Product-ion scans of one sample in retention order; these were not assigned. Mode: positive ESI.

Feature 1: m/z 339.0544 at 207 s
86.0612	24%
97.0667	14%
98.9728	16%
111.0469	15%
120.0823	16%
124.0452	13%
181.0796	21%
186.1169	17%
193.1175	13%
239.1210	23%
256.1677	16%
268.0714	16%
278.7133	17%
292.0897	15%
300.1208	16%
305.2561	15%
318.1880	14%
320.1185	19%
329.1633	16%
337.1176	21%
337.1980	29%
339.0551	100%

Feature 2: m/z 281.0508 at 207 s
80.9922	26%
93.0023	25%
106.9283	26%
111.0156	29%
118.0904	25%
130.0666	100%
167.0616	40%
167.0858	27%
180.0931	28%
181.0935	30%
195.0591	29%
196.0217	28%
222.1266	27%
227.0230	28%
242.1000	32%
248.9906	34%
251.0853	28%
265.0132	28%
266.0785	27%
267.0021	74%
279.1171	40%
279.1552	30%

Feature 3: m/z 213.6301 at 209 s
93.0678	37%
95.0839	37%
97.0263	35%
97.9918	35%
99.0349	43%
107.0866	37%
109.0976	40%
115.0546	38%
123.0901	49%
140.0524	61%
153.0556	44%
158.0692	38%
159.1009	56%
160.0755	38%
162.0958	36%
167.0701	64%
169.0743	47%
170.0872	54%
190.0915	38%
195.1348	65%
202.1312	53%
212.0878	100%

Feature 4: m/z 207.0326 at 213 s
115.0029	3%
118.9986	4%
125.9880	2%
133.0135	7%
137.0047	2%
138.1265	2%
151.0249	7%
160.9542	5%
162.9681	10%
164.9841	4%
175.9768	2%
176.9867	3%
178.9630	6%
180.9786	3%
189.0206	5%
191.0010	62%
192.0011	12%
192.9988	7%
194.0920	2%
194.9946	3%
196.9764	5%
207.0325	100%

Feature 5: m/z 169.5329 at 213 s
75.0268	4%
79.0540	4%
99.0450	4%
109.0673	8%
111.0411	5%
111.0942	5%
111.9928	3%
132.9726	6%
135.0048	4%
138.0780	3%
140.0121	15%
141.1077	4%
146.0353	4%
147.0685	5%
149.0210	6%
149.1951	6%
158.0252	100%
158.8482	5%
159.0799	4%
161.1060	6%
167.0307	49%
168.0181	5%

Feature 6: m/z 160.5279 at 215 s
75.0245	39%
91.0561	5%
93.0308	4%
101.9520	7%
114.9526	8%
115.0018	4%
116.9312	5%
117.1031	7%
118.9444	5%
119.0364	4%
126.9861	4%
130.9820	6%
132.9619	4%
133.0182	5%
140.0175	5%
148.9976	9%
149.0158	5%
149.0432	10%
151.0246	5%
158.0252	100%
158.1697	8%
159.0242	21%

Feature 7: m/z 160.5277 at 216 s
75.0259	24%
86.0584	5%
93.0360	7%
114.9516	13%
118.0634	6%
118.9958	5%
130.0157	7%
130.9860	24%
132.9656	16%
136.0692	6%
140.0148	9%
148.9922	13%
149.0191	29%
149.0513	12%
149.9992	12%
150.0417	6%
150.9679	4%
153.0143	6%
158.0239	100%
159.0233	13%

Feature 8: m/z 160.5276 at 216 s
75.0256	37%
76.0243	6%
97.9939	5%
100.0551	5%
110.9729	6%
114.9512	15%
127.1144	8%
130.9809	4%
132.0831	4%
132.9626	13%
133.0134	14%
133.9640	4%
140.0153	13%
144.0810	4%
148.9954	10%
149.0193	21%
150.9734	12%
151.0235	14%
154.0327	6%
158.0241	100%
158.9221	3%
159.0252	17%

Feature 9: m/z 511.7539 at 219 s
95.0857	6%
119.0852	5%
124.9896	11%
133.1006	5%
143.0011	8%
158.9987	6%
170.9972	8%
185.0116	5%
201.0060	9%
261.0294	15%
273.0332	5%
279.0394	17%
280.0652	14%
335.0283	7%
481.0937	12%
482.0858	5%
491.2396	16%
491.7452	8%
500.2452	100%
500.7472	53%
501.2568	14%
511.7591	6%

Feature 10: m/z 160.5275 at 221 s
75.0269	21%
75.0420	9%
76.0253	9%
91.0554	12%
93.0368	9%
113.0353	11%
114.9507	7%
116.9508	9%
118.9412	10%
122.9926	12%
130.9825	23%
132.9653	6%
140.0303	9%
146.9798	11%
149.0002	12%
149.0197	19%
149.0476	8%
151.0398	7%
158.0251	100%
158.1743	14%
158.2004	8%
159.0244	63%

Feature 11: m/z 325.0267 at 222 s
114.9532	72%
123.0400	35%
130.9814	30%
132.9633	22%
148.9926	25%
167.0017	22%
188.9708	15%
206.9842	29%
211.0836	29%
230.0450	15%
238.0378	16%
278.1843	20%
279.0092	27%
281.0089	17%
297.0313	64%
298.0494	17%
299.0123	22%
315.0411	100%
315.2209	15%
316.0338	33%
317.0244	48%
323.1888	15%

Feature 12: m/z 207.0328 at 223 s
84.9576	6%
100.0242	7%
119.0009	25%
125.9855	10%
133.0099	10%
134.0691	9%
140.9901	7%
143.9957	12%
148.0722	10%
150.9315	7%
151.0228	12%
162.9689	16%
164.9830	7%
173.0779	7%
176.0978	8%
189.0198	7%
191.0013	88%
192.0000	19%
193.0001	16%
194.9969	7%
204.1206	8%
207.0355	100%

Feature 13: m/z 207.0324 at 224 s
84.9600	29%
113.0227	8%
118.9953	15%
132.0057	10%
133.0172	20%
156.0172	8%
160.9556	8%
162.9689	28%
164.9906	8%
165.9482	9%
171.0793	7%
175.9760	8%
176.9836	8%
185.1032	12%
189.0199	13%
191.0009	91%
191.0645	7%
192.0005	14%
192.9988	7%
195.1190	20%
196.9755	13%
207.0331	100%

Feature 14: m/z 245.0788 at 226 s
86.0953	5%
97.9898	5%
108.0788	4%
121.0153	5%
124.0856	12%
131.0868	4%
135.9610	4%
138.0575	5%
152.0415	4%
153.0695	6%
177.0570	4%
181.1010	5%
188.0728	4%
191.1029	4%
192.0465	6%
200.1278	5%
205.0684	4%
211.1398	4%
213.1091	4%
215.0550	5%
222.1133	8%
245.0784	100%

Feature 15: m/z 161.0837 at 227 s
75.0271	67%
79.0173	26%
87.0262	28%
92.0262	41%
98.9778	32%
104.0951	27%
110.1182	26%
114.0373	42%
120.0559	29%
129.0641	26%
130.9823	22%
131.0479	25%
138.0219	33%
139.0074	23%
139.0677	36%
144.9063	26%
145.0009	26%
146.0492	27%
149.0196	100%
158.0255	46%
158.0545	24%
159.0212	65%

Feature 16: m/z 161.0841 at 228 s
75.0260	25%
90.0273	12%
91.0376	14%
95.0840	10%
97.9910	26%
103.0357	13%
112.0023	14%
114.9518	18%
123.1141	11%
132.9632	20%
133.0090	11%
137.0600	13%
138.0820	14%
141.0033	16%
144.0735	21%
150.9655	18%
151.0286	18%
152.0730	19%
156.0296	10%
157.9818	11%
158.0252	100%
161.0810	12%

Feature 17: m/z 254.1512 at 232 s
97.0769	13%
113.0586	19%
114.9576	12%
114.9767	16%
117.9996	13%
121.1007	21%
135.0817	12%
137.0940	19%
139.0085	21%
143.0830	16%
153.1037	12%
163.1122	14%
164.1047	14%
179.1042	24%
190.9991	15%
195.0952	17%
201.0909	14%
220.0470	16%
231.0240	13%
237.1123	22%
237.1839	32%
254.1481	100%

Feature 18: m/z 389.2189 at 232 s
107.0458	5%
115.0741	5%
119.0893	6%
130.0853	6%
150.0438	5%
162.0660	5%
167.0039	6%
169.9358	7%
182.1554	5%
207.0378	20%
221.0409	5%
223.0628	13%
224.9918	5%
225.0412	22%
226.0439	10%
242.0715	5%
281.0458	6%
285.1352	5%
297.0390	5%
351.1909	6%
387.2020	6%
389.2223	100%

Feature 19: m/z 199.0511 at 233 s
82.0195	29%
91.0517	46%
92.0562	31%
97.0238	48%
114.9506	23%
123.0800	45%
132.9632	50%
135.1138	24%
138.9474	24%
141.9971	33%
153.1351	25%
159.0130	51%
160.0037	72%
167.0300	31%
168.0203	93%
170.9594	48%
172.9539	29%
174.9180	34%
176.0408	27%
188.9707	45%
190.9497	100%
192.9253	33%

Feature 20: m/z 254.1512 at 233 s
95.0843	100%
115.0782	47%
130.0758	47%
139.0051	80%
139.0704	44%
141.0547	52%
143.0258	66%
147.1181	62%
148.9924	48%
149.0609	48%
153.0535	44%
183.1086	48%
195.1040	60%
206.0498	45%
217.1568	50%
222.0032	50%
222.0987	50%
224.9849	45%
225.0118	56%
228.0706	44%
237.1854	55%
242.9355	53%

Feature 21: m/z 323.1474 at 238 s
114.9521	5%
130.9990	6%
139.1102	5%
149.0305	8%
153.0927	6%
165.0703	7%
175.1123	6%
184.9790	9%
193.1722	5%
196.0853	6%
197.0850	9%
215.0912	7%
223.0142	6%
251.0294	5%
251.1268	13%
262.1080	7%
272.1341	9%
283.0461	6%
297.0291	15%
315.0426	14%
321.1660	8%
323.1484	100%

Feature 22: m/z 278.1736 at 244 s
101.0571	5%
114.9538	6%
117.0287	5%
117.0559	5%
147.1168	5%
157.0146	5%
176.0851	6%
187.0311	8%
191.0197	5%
195.0831	5%
196.0715	5%
197.0871	6%
205.0840	6%
223.1404	8%
224.9892	5%
233.0741	12%
233.0986	5%
236.0087	6%
257.0257	8%
259.2102	7%
263.0821	5%
278.1725	100%

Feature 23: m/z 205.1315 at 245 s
86.0027	36%
105.0332	32%
111.0474	30%
130.0283	36%
133.0141	36%
135.1141	21%
141.0582	37%
146.0609	21%
161.1311	34%
163.0234	28%
167.0206	35%
169.0868	28%
177.0223	26%
178.1216	98%
184.0714	29%
185.1067	47%
189.9827	25%
191.0032	63%
193.1331	24%
194.9989	36%
196.9710	30%
205.1340	100%

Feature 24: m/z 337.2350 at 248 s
84.9541	6%
100.0385	5%
123.0076	5%
132.9675	6%
136.0498	6%
139.0047	8%
153.0509	5%
158.0598	6%
163.0754	9%
164.0517	7%
167.0854	7%
203.9433	8%
222.0897	7%
233.0456	7%
242.9851	6%
245.0961	5%
281.1448	6%
292.1609	6%
313.1335	5%
315.1188	6%
335.2153	15%
337.2366	100%

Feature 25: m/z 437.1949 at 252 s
103.0732	6%
132.1080	6%
139.0743	9%
165.0680	6%
168.1125	6%
173.0753	5%
203.0622	7%
226.0375	5%
258.1324	7%
263.0830	6%
276.9770	5%
278.1854	7%
294.0600	6%
298.6784	5%
307.1532	6%
319.0931	10%
348.1896	6%
349.2088	7%
359.1489	6%
367.6878	6%
420.1184	7%
437.1958	100%

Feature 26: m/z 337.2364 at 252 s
108.0531	10%
123.0397	12%
124.0058	9%
125.0642	10%
127.0795	9%
155.0173	9%
158.1114	12%
162.0033	10%
175.9241	9%
196.0496	11%
197.0435	10%
209.0839	12%
215.0550	9%
237.1119	12%
246.1243	11%
257.0983	13%
277.1083	11%
305.1465	9%
319.2224	10%
331.1148	15%
335.1753	12%
337.2317	100%

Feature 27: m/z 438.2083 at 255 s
397.1808	100%
398.1841	20%
399.1795	3%
412.1848	3%
412.6838	5%
413.1845	6%
415.1917	11%
416.1928	3%
421.6919	6%
422.1879	3%

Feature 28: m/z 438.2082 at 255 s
397.1817	100%
398.1852	21%
399.1821	4%
412.1805	2%
412.6843	5%
415.1919	13%
421.6900	3%
438.2030	2%

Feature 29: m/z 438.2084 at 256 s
191.1772	3%
281.0936	2%
358.1899	3%
397.1811	100%
398.1831	16%
399.1881	3%
400.1840	3%
415.1916	10%

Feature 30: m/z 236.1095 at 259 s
79.0564	47%
120.9602	50%
123.0808	66%
125.0588	51%
134.9624	49%
139.0040	57%
148.0393	59%
159.0010	57%
169.9904	68%
172.9853	69%
178.1236	50%
179.0355	72%
180.0328	53%
188.1076	70%
195.0597	70%
206.0633	61%
206.9883	54%
211.9340	49%
214.0907	57%
215.0218	100%
215.1937	55%
224.0312	89%

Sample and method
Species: Eggerthella lenta
Acquired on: maXis
Preparation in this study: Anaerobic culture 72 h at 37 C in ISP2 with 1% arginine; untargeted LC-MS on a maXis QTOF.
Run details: method: maXis; medium: ISP2 with 1% arginine; strain: W1BHI6; setting: anaerobic, 37 C; time: 72 h
Dataset: UCSF E lenta cultures of 30 isolates
MassIVE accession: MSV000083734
